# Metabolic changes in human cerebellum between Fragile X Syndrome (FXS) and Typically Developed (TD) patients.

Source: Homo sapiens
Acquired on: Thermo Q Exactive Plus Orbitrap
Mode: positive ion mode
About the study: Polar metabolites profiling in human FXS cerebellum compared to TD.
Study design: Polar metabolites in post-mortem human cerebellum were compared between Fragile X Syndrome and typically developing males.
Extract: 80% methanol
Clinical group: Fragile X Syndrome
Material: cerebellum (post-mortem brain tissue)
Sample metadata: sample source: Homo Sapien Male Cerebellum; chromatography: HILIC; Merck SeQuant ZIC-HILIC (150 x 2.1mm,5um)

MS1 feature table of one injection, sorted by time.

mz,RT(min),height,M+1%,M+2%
735.745,10.61,3.0e4,-,-
336.140,10.61,2.5e4,-,-
262.092,10.63,1.1e5,-,-
664.539,10.63,9.6e4,-,-
306.094,10.63,7.4e4,-,-
307.150,10.63,4.9e4,-,-
264.666,10.63,3.0e4,-,-
291.082,10.63,2.9e4,-,-
713.076,10.63,2.9e4,-,-
166.086,10.63,2.5e4,-,-
830.675,10.65,2.0e5,-,-
766.930,10.65,1.7e5,-,-
711.864,10.65,1.4e5,-,-
830.590,10.65,1.4e5,-,-
711.794,10.65,1.4e5,119,-
283.019,10.65,1.3e5,-,-
305.001,10.65,6.6e4,-,-
320.975,10.65,3.9e4,-,-
399.010,10.65,2.5e4,-,-
206.083,10.65,2.2e4,-,-
379.965,10.65,2.2e4,-,-
766.622,10.68,2.3e5,-,-
830.423,10.68,1.3e5,-,-
734.742,10.68,6.8e4,109,-
906.096,10.68,6.7e4,-,-
905.823,10.68,4.9e4,-,-
270.148,10.68,2.6e4,-,-
164.136,10.68,2.4e4,-,-
712.222,10.70,1.7e5,26,-
830.841,10.70,1.2e5,-,-
212.105,10.70,5.5e4,-,-
488.358,10.70,4.4e4,-,-
623.444,10.70,3.7e4,-,-
297.242,10.70,2.4e4,-,-
200.201,10.70,2.3e4,-,-
766.545,10.73,1.9e5,-,-
134.081,10.73,6.8e4,-,-
905.733,10.73,5.8e4,-,-
387.216,10.73,4.2e4,-,-
216.878,10.73,3.4e4,-,-
141.102,10.73,3.2e4,-,-
120.102,10.73,2.9e4,-,-
724.738,10.73,2.8e4,135,-
533.388,10.73,2.7e4,-,-
114.055,10.73,2.5e4,-,-
132.991,10.73,2.3e4,-,-
82.014,10.73,2.0e4,-,-
712.150,10.75,2.3e5,-,-
735.410,10.75,5.8e4,-,-
124.041,10.75,4.1e4,-,-
200.165,10.75,3.2e4,-,-
623.005,10.75,3.0e4,-,-
225.196,10.75,3.0e4,-,-
262.970,10.75,2.4e4,-,-
174.112,10.75,2.1e4,-,-
712.007,10.78,2.0e5,-,-
134.081,10.78,3.8e4,-,-
592.933,10.78,3.1e4,-,-
158.992,10.78,2.4e4,-,-
156.158,10.78,2.4e4,-,-
152.107,10.78,2.4e4,-,-
219.175,10.78,2.1e4,-,-
767.007,10.80,1.2e5,-,-
180.904,10.80,4.1e4,-,-
766.853,10.82,1.7e5,-,-
830.923,10.82,8.1e4,-,-
443.297,10.82,5.9e4,-,-
224.958,10.82,2.3e4,-,-
336.882,10.82,2.3e4,-,-
230.175,10.82,2.2e4,-,-
258.939,10.85,5.9e4,-,-
767.929,10.85,3.5e4,-,-
97.040,10.85,2.8e4,-,-
132.089,10.85,2.6e4,-,-
336.311,10.85,2.2e4,-,-
147.065,10.85,2.1e4,-,-
712.436,10.87,7.9e4,-,-
664.940,10.87,7.2e4,-,-
164.930,10.87,7.0e4,-,-
212.104,10.87,4.9e4,-,-
222.153,10.87,4.8e4,-,-
767.238,10.87,4.1e4,-,-
590.089,10.87,3.6e4,-,-
221.074,10.87,2.8e4,-,-
712.508,10.90,6.0e4,-,-
150.091,10.90,2.9e4,-,-
162.907,10.90,2.8e4,-,-
190.050,10.90,2.5e4,-,-
124.059,10.90,2.4e4,-,-
149.096,10.90,2.3e4,-,-
250.051,10.92,1.9e5,-,-
150.991,10.92,3.3e4,-,-
349.713,10.92,3.2e4,-,-
307.083,10.92,3.1e4,-,-
906.278,10.92,2.7e4,-,-
444.332,10.92,2.1e4,-,-
325.220,10.92,2.1e4,-,-
437.345,10.92,1.8e4,-,-
277.103,10.95,2.3e5,12,-
669.079,10.95,1.1e5,34,56
613.159,10.95,7.0e4,-,-
259.092,10.95,6.3e4,-,-
299.085,10.95,5.7e4,-,-
164.128,10.95,4.7e4,-,-
709.647,10.95,4.0e4,-,-
208.133,10.95,2.3e4,-,-
195.088,10.95,2.3e4,-,-
168.102,10.95,2.1e4,-,-
708.513,10.97,5.7e4,-,-
285.069,10.97,4.5e4,-,-
214.180,10.97,3.3e4,-,-
260.000,10.97,3.0e4,-,-
353.207,10.97,2.7e4,-,-
168.123,10.97,2.6e4,-,-
81.070,10.97,2.0e4,-,-
263.087,11.00,1.6e5,-,-
218.973,11.00,3.7e4,-,-
181.122,11.00,2.6e4,-,-
710.077,11.02,6.7e4,-,-
245.161,11.02,4.5e4,-,-
216.123,11.02,2.9e4,-,-
105.045,11.02,2.6e4,-,-
201.976,11.02,2.6e4,-,-
137.025,11.02,2.5e4,-,-
114.055,11.02,2.3e4,-,-
420.332,11.02,2.3e4,-,-
212.087,11.04,8.3e4,-,-
828.255,11.04,4.3e4,-,-
158.913,11.04,4.1e4,-,-
189.090,11.04,3.6e4,-,-
238.943,11.04,3.4e4,-,-
200.201,11.04,3.1e4,-,-
234.929,11.04,3.0e4,-,-
212.165,11.04,3.0e4,-,-
166.086,11.04,2.8e4,-,-
125.108,11.04,2.7e4,-,-
87.056,11.04,2.6e4,-,-
709.515,11.04,2.6e4,-,-
239.106,11.04,2.5e4,-,-
73.077,11.04,2.4e4,-,-
152.143,11.04,2.3e4,-,-
184.181,11.04,2.1e4,-,-
139.075,11.04,1.8e4,-,-
260.148,11.07,1.4e5,-,-
212.085,11.07,7.8e4,-,-
249.072,11.07,7.6e4,-,-
237.945,11.07,3.7e4,-,-
180.894,11.07,3.7e4,-,-
306.197,11.07,2.9e4,-,-
126.092,11.07,2.7e4,-,-
228.123,11.07,2.2e4,-,-
142.939,11.09,1.2e5,-,-
277.974,11.09,9.6e4,-,-
236.948,11.09,8.6e4,-,-
166.014,11.09,7.8e4,-,-
164.921,11.09,6.4e4,-,-
212.106,11.09,5.8e4,-,-
134.081,11.09,4.6e4,-,-
309.040,11.09,4.3e4,-,-
279.969,11.09,3.8e4,-,-
180.067,11.09,3.6e4,-,-
831.755,11.09,3.4e4,-,-
313.176,11.09,3.4e4,-,-
262.888,11.09,3.2e4,-,-
285.964,11.09,3.2e4,-,-
234.185,11.09,2.9e4,-,-
388.181,11.09,2.8e4,-,-
152.107,11.09,2.5e4,-,-
519.289,11.09,2.3e4,-,-
342.139,11.09,2.0e4,-,-
258.929,11.12,6.5e4,-,-
260.925,11.12,3.4e4,-,-
532.439,11.12,2.1e4,-,-
315.880,11.12,2.1e4,-,-
155.997,11.12,2.0e4,-,-
128.071,11.14,3.4e4,-,-
660.772,11.14,3.1e4,-,-
82.014,11.14,2.6e4,-,-
444.032,11.17,8.8e4,-,-
710.220,11.17,6.2e4,-,-
711.792,11.17,4.8e4,-,-
398.265,11.17,2.8e4,-,-
133.101,11.17,2.7e4,-,-
334.708,11.19,3.1e4,-,-
122.007,11.22,2.1e4,-,-
709.934,11.24,7.6e4,-,-
166.126,11.24,4.3e4,-,-
100.040,11.24,2.1e4,-,-
621.441,11.26,7.1e4,-,-
709.791,11.26,6.9e4,-,-
767.161,11.26,4.1e4,-,-
212.165,11.26,3.1e4,-,-
176.092,11.26,2.9e4,-,-
399.250,11.26,2.4e4,-,-
180.138,11.26,2.3e4,-,-
258.279,11.26,1.8e4,-,-
117.066,11.29,2.8e4,-,-
136.087,11.29,2.8e4,-,-
206.083,11.29,2.7e4,-,-
684.202,11.29,2.1e4,-,-
